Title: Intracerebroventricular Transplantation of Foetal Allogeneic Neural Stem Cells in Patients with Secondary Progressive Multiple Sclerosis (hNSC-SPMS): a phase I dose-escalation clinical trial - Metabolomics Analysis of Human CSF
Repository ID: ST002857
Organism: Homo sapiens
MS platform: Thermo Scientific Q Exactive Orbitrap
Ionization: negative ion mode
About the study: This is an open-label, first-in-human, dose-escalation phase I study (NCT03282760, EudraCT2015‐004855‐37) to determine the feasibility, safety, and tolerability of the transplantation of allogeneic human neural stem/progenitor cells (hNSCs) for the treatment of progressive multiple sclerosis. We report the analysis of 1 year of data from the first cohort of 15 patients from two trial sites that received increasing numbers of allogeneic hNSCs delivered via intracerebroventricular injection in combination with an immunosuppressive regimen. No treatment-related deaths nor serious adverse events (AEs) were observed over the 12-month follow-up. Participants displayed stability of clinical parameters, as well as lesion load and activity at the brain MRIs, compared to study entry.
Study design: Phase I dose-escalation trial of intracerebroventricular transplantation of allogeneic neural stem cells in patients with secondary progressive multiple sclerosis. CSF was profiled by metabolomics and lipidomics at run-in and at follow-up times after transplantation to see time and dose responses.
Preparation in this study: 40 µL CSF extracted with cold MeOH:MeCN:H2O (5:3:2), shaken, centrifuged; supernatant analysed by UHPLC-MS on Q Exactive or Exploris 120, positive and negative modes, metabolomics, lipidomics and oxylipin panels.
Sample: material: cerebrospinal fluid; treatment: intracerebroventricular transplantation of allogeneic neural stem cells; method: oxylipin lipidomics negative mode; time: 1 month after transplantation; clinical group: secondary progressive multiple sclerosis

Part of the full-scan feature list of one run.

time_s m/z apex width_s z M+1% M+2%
211 159.065 4.7e4 32 - - -
211 136.893 2.8e4 3 - - -
211 267.929 2.5e4 13 - - -
211 445.296 2.4e4 2 - - -
211 139.050 1.9e4 28 - - -
212 289.937 1.2e5 20 - - -
212 146.922 7.9e4 16 - - -
212 215.009 4.1e4 24 - - -
212 235.926 3.5e4 14 - - -
212 572.112 2.6e4 21 - - -
212 357.924 2.2e4 13 - - -
212 339.919 2.2e4 12 - - -
212 145.061 2.1e4 19 - - -
212 153.091 2.0e4 2 - - -
213 159.893 7.2e4 25 - - -
213 118.926 5.1e4 4 - - -
213 136.893 2.6e4 13 - - -
213 119.060 2.1e4 16 - - -
213 269.176 2.0e4 30 - - -
213 241.119 1.9e4 5 - - -
213 249.978 1.4e5 15 - - -
213 255.160 4.2e4 4 - - -
213 209.118 2.8e4 7 - - -
213 127.038 2.7e4 4 - - -
214 303.989 1.0e5 20 - - -
214 328.904 2.0e4 7 - - -
214 206.972 2.0e4 10 - - -
214 198.941 1.9e4 19 - - -
214 431.265 3.0e4 2 - - -
214 151.087 2.1e4 20 - - -
214 239.903 1.9e4 12 - - -
214 223.375 1.8e5 2 - - -
214 459.203 7.0e4 2 1 31 -
214 211.133 5.6e4 6 - - -
214 191.107 5.0e4 4 - - -
214 160.973 2.4e4 55 - - -
214 309.170 2.3e4 4 - - -
214 225.376 1.9e4 1 - - -
215 222.679 1.7e5 2 - - -
215 238.673 7.6e4 2 - - -
215 125.071 4.5e4 30 - - -
215 216.124 3.6e4 51 - - -
215 103.919 2.5e4 15 - - -
215 129.018 2.2e4 25 - - -
215 225.359 1.9e4 3 - - -
215 515.122 1.4e5 3 1 20 -
215 223.379 6.6e4 2 - - -
215 161.961 2.2e4 13 - - -
215 583.110 2.2e4 2 - - -
215 292.995 3.4e4 4 - - -
215 505.093 2.8e4 2 - - -
215 405.090 2.7e4 4 - - -
215 317.055 2.1e4 5 - - -
215 316.057 2.0e4 5 - - -
216 351.034 2.0e5 4 1 20 48
216 229.180 3.2e4 17 - - -
216 208.976 2.7e4 3 - - -
216 236.912 2.2e4 19 - - -
216 243.124 1.9e4 25 - - -
216 211.095 2.0e5 3 - - -
216 273.066 1.1e5 3 - - -
216 245.032 6.0e4 2 - - -
216 292.036 5.7e4 2 - - -
216 361.063 5.1e4 3 - - -
216 257.088 4.5e4 2 - - -
216 341.053 3.1e4 3 - - -
216 388.047 2.6e4 2 - - -
216 255.122 2.6e4 3 - - -
216 201.066 2.5e4 2 - - -
216 248.046 2.1e4 2 - - -
216 267.160 1.9e4 15 - - -
216 334.036 1.9e4 1 - - -
217 315.058 1.2e5 3 - - -
217 291.039 7.0e4 3 - - -
217 283.116 5.3e4 2 - - -
217 118.926 4.9e4 3 - - -
217 243.018 4.4e4 2 - - -
217 289.069 3.9e4 5 - - -
217 293.034 2.6e4 2 - - -
217 209.154 2.3e4 9 - - -
217 348.088 2.1e4 2 - - -
217 221.082 2.4e5 5 1 14 -
217 601.323 7.6e4 2 1 38 -
217 127.039 2.7e4 5 - - -
217 325.250 5.5e4 3 1 26 -
217 573.109 3.1e4 21 - - -
218 427.032 3.6e4 1 - - -
218 144.065 2.4e4 56 - - -
218 445.296 2.2e5 3 1 31 -
218 238.677 5.7e4 3 - - -
218 419.051 3.8e4 3 - - -
218 660.169 3.7e4 4 - - -
218 513.284 3.3e4 2 - - -
218 200.858 2.1e4 24 - - -
218 107.024 2.0e4 17 - - -
218 124.050 3.0e4 28 - - -
219 187.097 1.1e5 16 - - -
219 138.055 3.7e4 56 - - -
219 745.139 2.2e4 29 - - -
219 167.019 1.5e5 3 - - -
219 150.008 1.4e5 3 - - -
219 209.067 1.2e5 3 - - -
219 151.005 1.1e5 3 - - -
219 286.065 6.4e4 3 - - -
219 287.062 4.6e4 3 - - -
219 150.012 4.4e4 4 - - -
219 150.988 4.1e4 3 - - -
219 533.039 2.3e4 2 - - -
219 168.019 1.9e4 1 - - -
219 152.071 1.9e4 23 - - -
220 225.113 6.5e4 3 - - -
220 127.038 3.0e4 7 - - -
220 193.086 2.4e4 3 - - -
220 449.151 2.3e4 2 - - -
220 195.138 2.9e5 2 1 13 -
220 239.128 1.9e5 3 1 14 -
220 118.926 4.7e4 3 - - -
220 307.117 3.8e4 2 - - -
220 251.129 1.9e4 1 - - -
220 241.181 6.6e4 55 - - -
220 646.132 2.0e4 20 - - -
221 311.063 3.3e4 4 - - -
221 269.131 5.2e4 5 1 28 -
221 108.044 3.5e4 36 - - -
221 202.939 2.1e4 32 - - -
221 309.171 3.4e4 3 - - -
221 163.087 2.5e4 55 - - -
222 407.280 4.8e4 2 - - -
222 451.022 3.6e4 2 - - -
223 156.980 5.0e4 57 - - -
223 346.177 3.7e4 2 - - -
224 329.233 1.9e5 3 1 17 -
224 301.006 8.6e4 4 - - -
224 118.926 5.0e4 12 - - -
224 411.158 4.9e4 51 1 27 38
224 501.205 4.8e4 5 1 32 -
224 249.153 3.8e4 12 - - -
224 171.065 3.1e4 34 - - -
224 626.107 2.7e4 2 - - -
224 181.086 2.6e4 3 - - -
224 517.244 2.4e4 2 - - -
224 301.023 2.9e5 3 - - -
224 367.029 1.7e5 2 1 20 35
224 315.137 1.5e5 2 1 16 -
224 558.119 1.0e5 3 1 34 -
224 241.002 8.7e4 2 - - -
224 259.013 8.4e4 2 - - -
224 503.229 6.7e4 2 1 32 -
224 421.084 6.5e4 2 - - -
224 345.228 5.3e4 2 - - -
224 573.365 4.9e4 3 - - -
224 302.022 4.7e4 2 - - -
224 284.974 4.5e4 2 - - -
224 323.221 4.1e4 3 - - -
224 131.034 3.6e4 22 - - -
224 132.922 3.1e4 22 - - -
224 256.236 2.7e4 7 - - -
224 669.438 2.7e4 2 - - -
224 127.038 2.6e4 8 - - -
224 554.125 2.6e4 2 - - -
224 241.217 2.5e4 15 - - -
224 317.055 2.3e4 2 - - -
224 213.076 2.2e4 8 - - -
224 315.022 2.1e4 3 - - -
224 283.994 2.0e4 4 - - -
224 357.014 2.6e5 2 1 24 16
224 315.058 1.6e5 3 - - -
224 422.190 1.4e5 63 - - -
224 351.035 1.2e5 4 1 22 44
224 282.995 1.1e5 3 - - -
224 243.018 6.2e4 2 - - -
224 405.090 5.0e4 3 - - -
224 208.976 5.0e4 3 - - -
224 116.920 4.2e4 35 - - -
224 283.264 4.0e4 44 - - -
224 201.113 4.0e4 28 - - -
224 361.063 3.9e4 2 - - -
224 302.005 2.0e4 4 - - -
224 271.013 1.9e4 3 - - -
225 236.105 1.8e5 2 1 13 -
225 221.154 1.3e5 2 1 17 -
225 283.111 1.3e5 3 1 14 -
225 361.164 1.0e5 2 1 23 -
225 311.063 3.9e4 3 - - -
225 220.146 3.0e4 2 - - -
225 316.057 2.1e4 3 - - -
225 431.265 3.3e4 3 - - -
225 431.229 2.6e4 3 - - -
225 309.084 4.1e4 5 - - -
225 423.193 2.2e4 29 - - -
226 705.329 2.9e5 3 1 46 13
226 695.300 3.3e4 3 - - -
226 239.165 1.9e4 6 - - -
226 257.176 2.6e5 2 1 13 -
226 237.044 6.5e4 3 - - -
226 467.265 6.4e4 2 - - -
226 253.075 4.5e4 3 - - -
226 279.158 4.0e4 3 - - -
226 204.940 2.7e4 23 - - -
226 331.249 2.4e4 3 - - -
